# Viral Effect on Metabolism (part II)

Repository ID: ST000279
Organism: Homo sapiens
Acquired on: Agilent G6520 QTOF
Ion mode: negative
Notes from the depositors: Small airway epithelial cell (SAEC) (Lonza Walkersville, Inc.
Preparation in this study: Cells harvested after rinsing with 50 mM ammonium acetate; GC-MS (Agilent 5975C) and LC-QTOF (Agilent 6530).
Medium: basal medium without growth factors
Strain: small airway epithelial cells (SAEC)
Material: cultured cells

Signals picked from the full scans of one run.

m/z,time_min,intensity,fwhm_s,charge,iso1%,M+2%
446.278,21.87,1.1e3,12,-,-,-
609.353,21.88,2.0e3,35,-,-,-
205.054,21.88,1.8e3,76,-,-,-
624.404,21.88,1.5e3,77,-,-,-
287.046,21.88,1.3e3,23,-,-,-
477.327,21.90,1.5e3,25,-,-,-
211.063,21.90,1.5e3,37,-,-,-
288.910,21.90,1.4e3,23,-,-,-
176.932,21.92,2.0e3,70,-,-,-
248.972,21.92,1.8e3,88,-,-,-
261.127,21.93,1.3e3,40,-,-,-
307.015,21.93,1.3e3,13,-,-,-
271.079,21.97,2.0e3,27,-,-,-
375.176,21.97,1.3e3,11,-,-,-
257.927,21.98,2.0e3,24,-,-,-
286.912,21.98,1.9e3,31,-,-,-
463.287,21.98,1.8e3,5,1,43,-
265.148,22.00,1.7e3,82,-,-,-
198.955,22.00,1.4e3,31,-,-,-
338.897,22.07,2.1e3,38,-,-,-
477.324,22.08,1.3e3,34,-,-,-
351.094,22.10,1.6e3,40,-,-,-
214.914,22.12,2.1e3,39,-,-,-
365.236,22.12,1.6e3,4,-,-,-
419.266,22.12,1.4e3,17,-,-,-
440.873,22.15,1.4e3,39,-,-,-
225.073,22.15,1.3e3,11,-,-,-
391.248,22.17,1.7e3,193,-,-,-
318.147,22.17,1.4e3,17,-,-,-
446.273,22.17,1.2e3,50,-,-,-
418.251,22.18,1.7e3,38,-,-,-
487.281,22.18,1.2e3,19,-,-,-
571.239,22.18,1.2e3,74,-,-,-
134.973,22.20,1.5e3,211,-,-,-
271.080,22.22,2.2e3,16,-,-,-
417.270,22.23,1.8e3,109,-,-,-
375.178,22.23,1.3e3,13,-,-,-
448.268,22.25,2.0e3,64,-,-,-
196.906,22.28,1.7e3,33,-,-,-
171.140,22.28,1.7e3,11,-,-,-
274.052,22.28,1.4e3,57,-,-,-
116.999,22.28,1.3e3,83,-,-,-
220.066,22.28,1.3e3,88,-,-,-
180.998,22.28,1.1e3,11,-,-,-
414.252,22.30,1.2e3,66,-,-,-
609.354,22.32,1.9e3,123,-,-,-
489.286,22.32,1.4e3,9,-,-,-
286.051,22.35,2.2e3,7,-,-,-
304.170,22.35,1.6e3,87,-,-,-
351.096,22.35,1.3e3,17,-,-,-
463.289,22.37,1.8e3,37,-,-,-
288.913,22.37,1.2e3,17,-,-,-
263.039,22.40,2.3e3,52,-,-,-
307.012,22.40,1.3e3,30,-,-,-
192.069,22.42,1.5e3,20,-,-,-
297.032,22.42,1.1e3,7,-,-,-
270.934,22.42,1.1e3,19,-,-,-
263.042,22.45,1.5e3,9,-,-,-
419.272,22.46,1.4e3,30,-,-,-
225.074,22.50,1.3e3,7,-,-,-
143.108,22.51,1.4e3,61,-,-,-
380.905,22.51,1.1e3,92,-,-,-
260.922,22.55,1.3e3,7,-,-,-
288.911,22.56,1.3e3,18,-,-,-
313.987,22.56,1.2e3,76,-,-,-
271.078,22.58,2.1e3,18,-,-,-
351.095,22.58,1.6e3,46,-,-,-
196.905,22.58,1.6e3,18,-,-,-
983.996,22.60,1.3e3,65,-,-,-
180.995,22.61,1.3e3,42,-,-,-
477.325,22.63,1.1e3,9,-,-,-
272.032,22.66,1.1e3,13,-,-,-
592.330,22.68,1.3e3,102,-,-,-
337.233,22.68,1.2e3,38,-,-,-
417.272,22.70,1.3e3,11,-,-,-
274.054,22.70,1.1e3,20,-,-,-
473.282,22.71,1.8e3,9,-,-,-
255.021,22.71,1.4e3,66,-,-,-
198.955,22.76,1.3e3,64,-,-,-
301.235,22.76,1.1e3,148,-,-,-
489.281,22.78,1.4e3,17,-,-,-
297.030,22.78,1.2e3,16,-,-,-
263.037,22.80,1.9e3,32,-,-,-
260.920,22.80,1.6e3,86,-,-,-
307.014,22.80,1.2e3,16,-,-,-
196.904,22.81,1.4e3,8,-,-,-
327.013,22.81,1.3e3,72,-,-,-
364.237,22.83,1.7e3,41,-,-,-
191.021,22.83,1.1e3,12,-,-,-
448.266,22.85,1.8e3,37,-,-,-
307.011,22.86,1.2e3,7,-,-,-
365.237,22.88,1.5e3,17,-,-,-
270.935,22.88,1.5e3,105,-,-,-
286.100,22.88,1.4e3,86,-,-,-
288.913,22.90,1.6e3,11,-,-,-
489.289,22.90,1.4e3,11,-,-,-
196.906,22.91,1.8e3,24,-,-,-
418.251,22.91,1.5e3,53,-,-,-
312.901,22.91,1.4e3,75,-,-,-
171.141,22.91,1.2e3,8,-,-,-
271.080,22.93,2.4e3,56,-,-,-
254.022,22.96,1.7e3,57,-,-,-
390.966,22.96,1.4e3,43,-,-,-
565.324,22.96,1.2e3,162,-,-,-
130.997,22.96,1.1e3,19,-,-,-
489.294,22.98,1.3e3,15,-,-,-
307.013,22.98,1.1e3,5,-,-,-
286.098,23.00,1.5e3,45,-,-,-
456.830,23.00,1.1e3,43,-,-,-
304.168,23.01,1.5e3,10,-,-,-
475.302,23.03,1.6e3,82,-,-,-
339.032,23.03,1.6e3,36,-,-,-
365.226,23.03,1.5e3,8,-,-,-
318.888,23.03,1.3e3,50,-,-,-
334.144,23.03,1.2e3,87,-,-,-
176.936,23.05,1.8e3,13,-,-,-
143.108,23.06,1.5e3,155,-,-,-
487.281,23.06,1.1e3,37,-,-,-
297.202,23.08,1.2e3,56,-,-,-
307.020,23.08,1.1e3,7,-,-,-
301.237,23.08,1.1e3,12,-,-,-
318.149,23.11,1.5e3,116,-,-,-
591.335,23.11,1.5e3,26,-,-,-
341.025,23.11,1.2e3,38,-,-,-
297.029,23.13,1.4e3,66,-,-,-
220.067,23.13,1.2e3,42,-,-,-
358.879,23.18,1.1e3,77,-,-,-
255.021,23.21,1.4e3,24,-,-,-
473.282,23.23,1.8e3,18,-,-,-
583.342,23.23,1.4e3,83,-,-,-
318.890,23.23,1.3e3,23,-,-,-
354.855,23.23,1.3e3,62,-,-,-
180.996,23.25,1.3e3,24,-,-,-
304.171,23.26,1.3e3,10,-,-,-
261.127,23.26,1.2e3,77,-,-,-
307.012,23.28,1.6e3,46,-,-,-
121.130,23.28,1.5e3,207,-,-,-
463.287,23.28,1.3e3,27,-,-,-
272.032,23.28,1.1e3,30,-,-,-
211.067,23.30,1.1e3,10,-,-,-
409.280,23.31,1.2e3,24,-,-,-
176.935,23.33,1.9e3,14,-,-,-
404.984,23.33,1.2e3,94,-,-,-
389.019,23.33,1.2e3,39,-,-,-
259.921,23.35,2.2e3,254,-,-,-
288.915,23.35,1.6e3,8,-,-,-
337.235,23.35,1.2e3,15,-,-,-
327.014,23.35,1.2e3,19,-,-,-
313.986,23.35,1.1e3,10,-,-,-
489.288,23.38,1.2e3,11,-,-,-
254.907,23.40,1.5e3,105,-,-,-
361.190,23.40,1.2e3,44,-,-,-
262.074,23.40,1.1e3,30,-,-,-
232.178,23.43,1.2e3,37,-,-,-
272.034,23.45,1.2e3,38,-,-,-
176.932,23.46,2.2e3,38,-,-,-
364.237,23.46,1.6e3,119,-,-,-
419.266,23.46,1.2e3,9,-,-,-
327.013,23.48,1.4e3,33,-,-,-
263.039,23.50,2.1e3,55,-,-,-
211.063,23.50,1.1e3,19,-,-,-
440.872,23.55,1.9e3,223,-,-,-
462.288,23.55,1.2e3,8,-,-,-
365.232,23.58,1.4e3,17,-,-,-
371.002,23.58,1.2e3,17,-,-,-
460.309,23.58,1.1e3,23,-,-,-
248.972,23.60,1.4e3,42,-,-,-
380.905,23.60,1.2e3,77,-,-,-
263.103,23.60,1.2e3,49,-,-,-
592.334,23.61,1.2e3,39,-,-,-
518.849,23.61,1.1e3,135,-,-,-
406.247,23.61,1.1e3,44,-,-,-
358.879,23.63,1.7e3,124,-,-,-
255.020,23.63,1.5e3,23,-,-,-
339.032,23.65,1.6e3,28,-,-,-
256.960,23.65,1.2e3,45,-,-,-
288.910,23.66,1.6e3,11,-,-,-
318.892,23.66,1.4e3,17,-,-,-
273.025,23.66,1.2e3,38,-,-,-
191.021,23.68,1.2e3,75,-,-,-
456.832,23.70,1.6e3,112,1,40,-
417.270,23.70,1.6e3,45,-,-,-
119.137,23.70,1.1e3,39,-,-,-
286.097,23.71,1.4e3,10,-,-,-
571.239,23.75,1.1e3,86,-,-,-
254.022,23.76,2.1e3,100,-,-,-
475.299,23.76,1.4e3,12,-,-,-
357.998,23.76,1.2e3,51,-,-,-
220.067,23.78,1.2e3,43,-,-,-
434.971,23.80,1.9e3,272,-,-,-
534.808,23.80,1.7e3,205,-,-,-
288.914,23.81,1.5e3,13,-,-,-
418.252,23.81,1.4e3,32,-,-,-
196.906,23.83,2.1e3,35,-,-,-
180.995,23.83,1.4e3,40,-,-,-
489.292,23.83,1.2e3,16,-,-,-
412.824,23.88,1.8e3,94,-,-,-
354.855,23.88,1.3e3,48,-,-,-
397.864,23.90,2.3e3,235,-,-,-
286.101,23.90,1.3e3,7,-,-,-
414.873,23.91,2.3e3,231,1,35,-
211.066,23.91,1.2e3,30,-,-,-
591.336,23.95,1.6e3,51,-,-,-
288.909,23.95,1.6e3,10,-,-,-
475.302,23.95,1.5e3,33,-,-,-
476.840,23.96,1.2e3,124,-,-,-
117.000,23.98,1.3e3,89,-,-,-
263.037,24.00,1.7e3,14,-,-,-
262.075,24.00,1.4e3,85,-,-,-
460.306,24.00,1.2e3,49,-,-,-
196.909,24.01,1.7e3,6,-,-,-
463.292,24.01,1.2e3,9,-,-,-
364.889,24.01,1.2e3,113,-,-,-
583.341,24.03,1.4e3,24,-,-,-
225.071,24.03,1.2e3,9,-,-,-
261.059,24.03,1.1e3,14,-,-,-
389.018,24.05,1.2e3,78,-,-,-
254.908,24.08,1.5e3,13,-,-,-
473.277,24.08,1.5e3,20,-,-,-
365.232,24.08,1.4e3,15,-,-,-
592.328,24.10,1.3e3,8,-,-,-
314.985,24.10,1.2e3,69,-,-,-
241.218,24.10,1.1e3,49,-,-,-
287.221,24.13,1.2e3,47,-,-,-
291.100,24.15,1.4e3,27,-,-,-
312.901,24.16,1.8e3,86,-,-,-
489.296,24.16,1.3e3,7,-,-,-
334.145,24.16,1.2e3,42,-,-,-
196.907,24.18,1.8e3,15,-,-,-
461.288,24.21,2.0e3,19,-,-,-
220.065,24.21,1.5e3,27,-,-,-
327.012,24.21,1.2e3,17,-,-,-
195.035,24.23,1.9e3,158,-,-,-
288.910,24.23,1.8e3,29,-,-,-
260.920,24.23,1.5e3,103,-,-,-
225.074,24.23,1.2e3,12,-,-,-
168.963,24.25,1.7e3,7,-,-,-
489.287,24.25,1.4e3,37,-,-,-
463.291,24.25,1.4e3,7,-,-,-
261.056,24.25,1.2e3,8,-,-,-
609.357,24.26,1.8e3,13,-,-,-
473.280,24.26,1.7e3,54,-,-,-
346.015,24.28,1.1e3,135,-,-,-
334.147,24.33,1.2e3,10,-,-,-
286.098,24.35,1.5e3,53,-,-,-
270.933,24.35,1.4e3,24,-,-,-
347.214,24.35,1.2e3,11,-,-,-
176.932,24.36,2.2e3,57,-,-,-
248.972,24.38,1.5e3,84,-,-,-
463.287,24.38,1.5e3,34,-,-,-
339.029,24.41,1.8e3,15,-,-,-
377.186,24.41,1.2e3,13,-,-,-
395.868,24.43,1.8e3,229,-,-,-
260.918,24.45,1.7e3,9,-,-,-
475.841,24.45,1.6e3,227,-,-,-
263.102,24.45,1.2e3,24,-,-,-
461.290,24.46,1.9e3,48,-,-,-
254.905,24.48,1.4e3,23,-,-,-
255.024,24.48,1.4e3,24,-,-,-
272.033,24.48,1.3e3,64,-,-,-
370.999,24.48,1.1e3,35,-,-,-
404.983,24.50,1.5e3,126,-,-,-
353.857,24.50,1.3e3,187,-,-,-
475.300,24.51,1.7e3,16,-,-,-
168.964,24.53,2.0e3,203,-,-,-
450.308,24.53,1.6e3,5,-,-,-
331.999,24.53,1.1e3,72,-,-,-
339.033,24.55,1.9e3,65,-,-,-
286.101,24.55,1.5e3,10,-,-,-
256.959,24.55,1.3e3,45,-,-,-
167.025,24.55,1.2e3,205,-,-,-
456.828,24.56,1.3e3,31,-,-,-
198.955,24.58,1.2e3,26,-,-,-
273.025,24.58,1.2e3,30,-,-,-
365.230,24.60,1.3e3,9,-,-,-
270.937,24.60,1.3e3,19,-,-,-
307.014,24.61,1.4e3,28,-,-,-
337.235,24.61,1.3e3,27,-,-,-
1041.041,24.61,1.1e3,225,-,-,-
412.824,24.63,2.2e3,66,-,-,-
195.034,24.65,1.5e3,4,-,-,-
354.853,24.65,1.5e3,21,-,-,-
318.889,24.65,1.4e3,188,-,-,-
398.863,24.66,1.7e3,130,-,-,-
383.120,24.66,1.5e3,156,-,-,-
288.914,24.66,1.5e3,5,-,-,-
450.308,24.71,1.5e3,7,-,-,-
418.253,24.71,1.2e3,9,-,-,-
583.347,24.73,1.3e3,15,-,-,-
327.009,24.73,1.2e3,6,-,-,-
235.110,24.75,1.2e3,48,-,-,-
263.103,24.75,1.2e3,27,-,-,-
380.905,24.75,1.1e3,38,-,-,-
211.065,24.78,1.3e3,59,-,-,-
98.953,24.78,1.2e3,284,-,-,-
260.922,24.78,1.2e3,16,-,-,-
460.304,24.78,1.2e3,19,-,-,-
288.909,24.80,1.6e3,12,-,-,-
327.015,24.80,1.4e3,45,-,-,-
365.238,24.80,1.3e3,13,-,-,-
354.856,24.86,1.5e3,100,-,-,-
205.054,24.88,2.1e3,143,-,-,-
291.213,24.90,1.3e3,95,-,-,-
196.908,24.91,1.8e3,36,-,-,-
260.919,24.93,1.6e3,45,-,-,-
254.907,24.93,1.5e3,141,-,-,-
365.230,24.93,1.4e3,8,-,-,-
254.025,24.95,1.7e3,4,-,-,-
288.914,24.95,1.6e3,9,-,-,-
265.146,24.95,1.3e3,9,-,-,-
983.998,24.98,1.6e3,122,-,-,-
291.102,24.98,1.6e3,98,-,-,-
255.022,25.00,1.8e3,65,-,-,-
286.098,25.01,1.5e3,19,-,-,-
327.017,25.01,1.3e3,15,-,-,-
288.910,25.03,1.7e3,51,-,-,-
270.934,25.03,1.4e3,17,-,-,-
196.906,25.05,1.9e3,26,-,-,-
232.178,25.05,1.1e3,92,-,-,-
398.863,25.06,1.6e3,109,-,-,-
265.150,25.06,1.3e3,18,-,-,-
263.039,25.08,1.9e3,61,-,-,-
180.996,25.08,1.4e3,66,-,-,-
476.840,25.08,1.2e3,23,-,-,-
448.986,25.11,1.4e3,129,-,-,-
460.306,25.13,1.1e3,40,-,-,-
489.289,25.16,1.2e3,19,-,-,-
423.272,25.20,1.7e3,9,-,-,-
365.233,25.20,1.4e3,23,-,-,-
307.010,25.20,1.2e3,10,-,-,-
311.902,25.21,2.1e3,243,-,-,-
418.255,25.21,1.4e3,18,-,-,-
270.936,25.23,1.5e3,8,-,-,-
463.287,25.23,1.4e3,32,-,-,-
312.900,25.25,1.9e3,142,-,-,-
297.029,25.26,1.4e3,167,-,-,-
262.077,25.26,1.2e3,7,-,-,-
341.026,25.28,1.3e3,110,-,-,-
287.045,25.30,1.7e3,42,-,-,-
418.250,25.30,1.6e3,48,-,-,-
592.332,25.30,1.3e3,77,-,-,-
490.801,25.30,1.3e3,128,-,-,-
450.312,25.31,2.0e3,75,-,-,-
412.825,25.31,1.9e3,26,-,-,-
272.032,25.31,1.6e3,62,-,-,-
270.935,25.31,1.3e3,33,-,-,-
314.985,25.31,1.3e3,68,-,-,-
412.822,25.33,1.9e3,15,-,-,-
94.981,25.33,1.3e3,48,-,-,-
331.998,25.33,1.2e3,26,-,-,-
263.040,25.36,2.4e3,89,-,-,-
448.987,25.38,1.3e3,76,-,-,-
460.311,25.38,1.2e3,13,-,-,-
583.341,25.38,1.2e3,43,-,-,-
225.076,25.40,1.7e3,33,-,-,-
489.289,25.41,1.4e3,11,-,-,-
191.021,25.41,1.3e3,58,-,-,-
211.064,25.41,1.3e3,79,-,-,-
313.988,25.43,1.7e3,214,-,-,-
130.995,25.45,1.2e3,17,-,-,-
625.391,25.45,1.2e3,24,-,-,-
463.286,25.48,1.6e3,8,-,-,-
489.296,25.50,1.3e3,23,-,-,-
369.101,25.50,1.2e3,187,-,-,-
176.932,25.51,2.2e3,43,-,-,-
261.126,25.51,1.6e3,50,-,-,-
337.232,25.51,1.4e3,44,-,-,-
263.103,25.53,1.3e3,41,-,-,-
780.028,25.55,1.3e3,392,-,-,-
307.014,25.56,1.7e3,80,-,-,-
318.148,25.56,1.6e3,109,-,-,-
116.999,25.56,1.5e3,86,-,-,-
406.247,25.56,1.2e3,51,-,-,-
253.215,25.56,1.1e3,13,-,-,-
171.138,25.58,1.6e3,8,-,-,-
625.395,25.58,1.2e3,12,-,-,-
168.965,25.61,1.7e3,102,-,-,-
286.100,25.61,1.5e3,42,-,-,-
256.961,25.61,1.3e3,126,-,-,-
462.287,25.61,1.2e3,6,-,-,-
210.969,25.61,1.2e3,12,-,-,-
473.276,25.63,1.3e3,6,-,-,-
273.024,25.65,1.3e3,60,-,-,-
327.013,25.68,1.5e3,38,-,-,-
261.129,25.68,1.3e3,7,-,-,-
460.307,25.73,1.2e3,20,-,-,-
371.868,25.76,1.4e3,157,-,-,-
463.288,25.78,1.7e3,35,1,44,-
583.342,25.78,1.2e3,32,-,-,-
270.932,25.80,1.5e3,6,-,-,-
220.066,25.81,1.5e3,106,-,-,-
225.073,25.81,1.4e3,20,-,-,-
347.211,25.81,1.3e3,57,-,-,-
327.015,25.83,1.5e3,12,-,-,-
372.867,25.85,1.3e3,92,-,-,-
255.019,25.86,1.5e3,8,-,-,-
287.046,25.86,1.4e3,47,-,-,-
404.985,25.88,1.3e3,24,-,-,-
490.802,25.88,1.2e3,44,-,-,-
390.964,25.90,2.3e3,225,-,-,-
